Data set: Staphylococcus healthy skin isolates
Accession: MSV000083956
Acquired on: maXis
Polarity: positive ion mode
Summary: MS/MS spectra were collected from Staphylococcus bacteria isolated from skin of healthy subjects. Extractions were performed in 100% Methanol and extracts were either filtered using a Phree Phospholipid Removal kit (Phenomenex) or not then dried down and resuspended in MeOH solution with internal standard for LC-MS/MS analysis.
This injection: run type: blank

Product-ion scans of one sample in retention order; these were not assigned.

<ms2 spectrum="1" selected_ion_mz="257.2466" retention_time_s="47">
<productMz>89.0607 103.0778 106.0715 129.0920 148.9476 153.1318 167.1468 187.1586 210.9310 211.8261 218.9507 251.9318 257.2504</productMz>
<RelativeIntensity>7 2 10 7 9 12 8 6 9 11 9 9 100</RelativeIntensity>
</ms2>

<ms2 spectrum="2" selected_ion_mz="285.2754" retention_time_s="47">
<productMz>97.1017 136.1261 159.1438 165.1536 206.8768 215.1953 248.2389 267.2618 268.2364</productMz>
<RelativeIntensity>100 31 26 30 41 24 22 8 25</RelativeIntensity>
</ms2>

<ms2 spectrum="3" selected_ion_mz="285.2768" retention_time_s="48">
<productMz>89.0408 97.1027 109.0968 126.1027 153.1330 159.1437 179.0078 215.2154 223.2444 245.8868 251.2280 266.0546 266.2537 285.2805</productMz>
<RelativeIntensity>11 10 9 8 10 11 11 8 8 9 7 8 11 100</RelativeIntensity>
</ms2>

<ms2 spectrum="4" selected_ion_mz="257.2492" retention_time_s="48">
<productMz>85.0872 103.0779 111.0811 116.0996 117.0952 171.1501 173.1535 197.1241 198.1277 220.2230</productMz>
<RelativeIntensity>100 92 51 59 73 72 80 18 22 80</RelativeIntensity>
</ms2>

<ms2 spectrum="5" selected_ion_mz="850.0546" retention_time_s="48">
<productMz>228.9074 228.9296 232.9169 256.9619 287.9786 409.9362 451.9616 563.9694 675.9845 676.9842 693.9526 807.9026 807.9987 808.9965</productMz>
<RelativeIntensity>6 7 6 5 5 6 7 19 7 15 6 13 100 23</RelativeIntensity>
</ms2>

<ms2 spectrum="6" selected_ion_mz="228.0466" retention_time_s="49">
<productMz>97.0975 149.0593 181.0954 182.1515 228.0454</productMz>
<RelativeIntensity>12 14 32 15 100</RelativeIntensity>
</ms2>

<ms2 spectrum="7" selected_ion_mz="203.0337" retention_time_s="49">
<productMz>97.1047 109.0993 143.9963 163.0214 203.0335</productMz>
<RelativeIntensity>14 9 6 9 100</RelativeIntensity>
</ms2>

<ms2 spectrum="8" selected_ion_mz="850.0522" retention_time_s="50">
<productMz>175.0058 257.9347 288.0048 359.9518 431.9594 452.9748 563.9744 675.9900 808.0066 808.9508 808.9979 809.0446 809.9969 850.0438</productMz>
<RelativeIntensity>8 7 11 8 7 8 7 24 100 9 13 15 7 72</RelativeIntensity>
</ms2>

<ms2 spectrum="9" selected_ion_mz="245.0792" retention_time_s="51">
<productMz>89.0098 126.0582 131.9690 153.1000 161.0066 191.1667 202.9705 203.0325 203.9167 204.0381 216.1005 221.0442</productMz>
<RelativeIntensity>7 6 4 3 6 6 5 100 4 10 4 5</RelativeIntensity>
</ms2>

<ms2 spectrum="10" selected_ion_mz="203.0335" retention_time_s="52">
<productMz>102.0161 134.0146 155.0784 156.1389 167.0543 170.9581 178.9384 184.9616 185.0827 187.0709 197.1337 203.0316</productMz>
<RelativeIntensity>6 6 5 4 6 5 3 5 6 6 3 100</RelativeIntensity>
</ms2>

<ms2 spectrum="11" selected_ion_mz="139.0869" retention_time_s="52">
<productMz>121.0718 139.0865</productMz>
<RelativeIntensity>7 100</RelativeIntensity>
</ms2>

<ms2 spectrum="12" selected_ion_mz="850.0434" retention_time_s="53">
<productMz>225.9276 237.9638 299.9256 317.9142 381.8552 541.9760 543.9537 563.9670 608.9775 675.9750 807.9045 808.0081 808.9974 850.0472</productMz>
<RelativeIntensity>8 6 11 6 6 6 10 19 6 15 14 100 13 53</RelativeIntensity>
</ms2>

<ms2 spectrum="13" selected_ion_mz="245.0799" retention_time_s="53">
<productMz>102.0896 169.0854 202.9519 203.0311 204.0364 210.1918</productMz>
<RelativeIntensity>22 10 11 100 9 4</RelativeIntensity>
</ms2>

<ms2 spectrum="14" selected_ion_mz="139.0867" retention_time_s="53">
<productMz>121.0741 139.0861</productMz>
<RelativeIntensity>34 100</RelativeIntensity>
</ms2>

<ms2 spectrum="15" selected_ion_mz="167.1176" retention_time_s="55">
<productMz>102.9730 109.0643 110.1013 120.9837 143.9749 144.0086 162.0096</productMz>
<RelativeIntensity>68 100 73 77 64 24 61</RelativeIntensity>
</ms2>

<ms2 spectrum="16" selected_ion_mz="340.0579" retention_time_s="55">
<productMz>111.0400 141.1635 178.0806 208.0954 264.1077 271.1000 299.0878 307.1070 315.0663 317.0651 325.2734 338.2527 340.0571</productMz>
<RelativeIntensity>20 12 14 18 17 10 11 12 14 5 21 18 100</RelativeIntensity>
</ms2>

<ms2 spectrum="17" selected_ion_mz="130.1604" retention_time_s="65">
<productMz>102.0901 130.1600</productMz>
<RelativeIntensity>25 100</RelativeIntensity>
</ms2>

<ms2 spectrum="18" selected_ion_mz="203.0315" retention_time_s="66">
<productMz>95.0862 111.1066 162.1375 174.0510 179.9603</productMz>
<RelativeIntensity>100 45 17 63 61</RelativeIntensity>
</ms2>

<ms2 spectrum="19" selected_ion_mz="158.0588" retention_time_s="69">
<productMz>130.0645 140.0167 158.0616</productMz>
<RelativeIntensity>16 7 100</RelativeIntensity>
</ms2>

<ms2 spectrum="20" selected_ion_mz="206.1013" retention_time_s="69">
<productMz>101.0616 171.1394 172.1189 188.0755 206.1029</productMz>
<RelativeIntensity>16 15 15 19 100</RelativeIntensity>
</ms2>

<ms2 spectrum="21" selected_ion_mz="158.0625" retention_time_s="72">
<productMz>106.9963 125.0026 147.9995 158.0615</productMz>
<RelativeIntensity>15 16 6 100</RelativeIntensity>
</ms2>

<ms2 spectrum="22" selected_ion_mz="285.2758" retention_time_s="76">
<productMz>103.0748 123.1184 153.1169 181.1592 183.1804 202.0618 208.0293 233.9235 240.1747 268.2694 269.1916 269.2693 281.0177 283.3064</productMz>
<RelativeIntensity>87 100 66 62 46 66 20 41 54 51 51 29 68 61</RelativeIntensity>
</ms2>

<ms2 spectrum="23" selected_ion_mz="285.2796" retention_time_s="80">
<productMz>84.9640 89.0598 97.1063 113.1129 117.0940 135.1137 185.1557 187.1659 215.1887 266.2579 267.1541 267.2346 269.2547 285.2778</productMz>
<RelativeIntensity>11 14 20 15 13 10 12 12 11 10 11 11 15 100</RelativeIntensity>
</ms2>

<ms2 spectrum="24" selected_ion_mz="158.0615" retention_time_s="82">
<productMz>95.0485 106.9962 112.0687 116.0397 117.0477 124.9965 130.0888 138.9982 139.0730 141.1257 146.9577 153.9556 158.0609</productMz>
<RelativeIntensity>24 20 23 25 18 16 12 19 12 20 18 22 100</RelativeIntensity>
</ms2>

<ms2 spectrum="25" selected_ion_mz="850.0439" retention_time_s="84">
<productMz>227.9296 228.9143 328.9581 434.9402 563.9487 655.9521 655.9804 675.9786 695.9822 807.7769 807.8932 807.9999 809.0137 850.0505</productMz>
<RelativeIntensity>5 9 6 5 5 8 7 11 7 7 6 100 22 43</RelativeIntensity>
</ms2>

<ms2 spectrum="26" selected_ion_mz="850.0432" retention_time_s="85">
<productMz>319.9214 339.9103 360.9520 460.9903 543.9662 655.9244 655.9741 675.9429 675.9839 807.8839 807.9968 809.0059 810.0107 850.0472</productMz>
<RelativeIntensity>7 6 6 5 8 6 6 8 16 6 100 24 7 42</RelativeIntensity>
</ms2>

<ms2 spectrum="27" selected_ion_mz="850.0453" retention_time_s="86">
<productMz>245.9397 299.9266 319.9428 320.9218 349.9563 359.9419 451.9719 454.9776 675.9864 808.0001 808.1783 808.9995 809.9916 850.0412</productMz>
<RelativeIntensity>7 6 8 5 4 7 6 4 19 100 5 15 6 31</RelativeIntensity>
</ms2>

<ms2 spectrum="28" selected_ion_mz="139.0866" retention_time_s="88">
<productMz>109.0776 120.0423 121.0795 139.0896</productMz>
<RelativeIntensity>16 5 22 100</RelativeIntensity>
</ms2>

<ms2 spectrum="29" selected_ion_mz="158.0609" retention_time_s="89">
<productMz>99.0676 106.9782 125.0071 130.0378 141.0928 158.0593</productMz>
<RelativeIntensity>24 17 11 22 15 100</RelativeIntensity>
</ms2>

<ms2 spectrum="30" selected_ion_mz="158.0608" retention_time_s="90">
<productMz>131.9777 139.1208 158.0623</productMz>
<RelativeIntensity>20 20 100</RelativeIntensity>
</ms2>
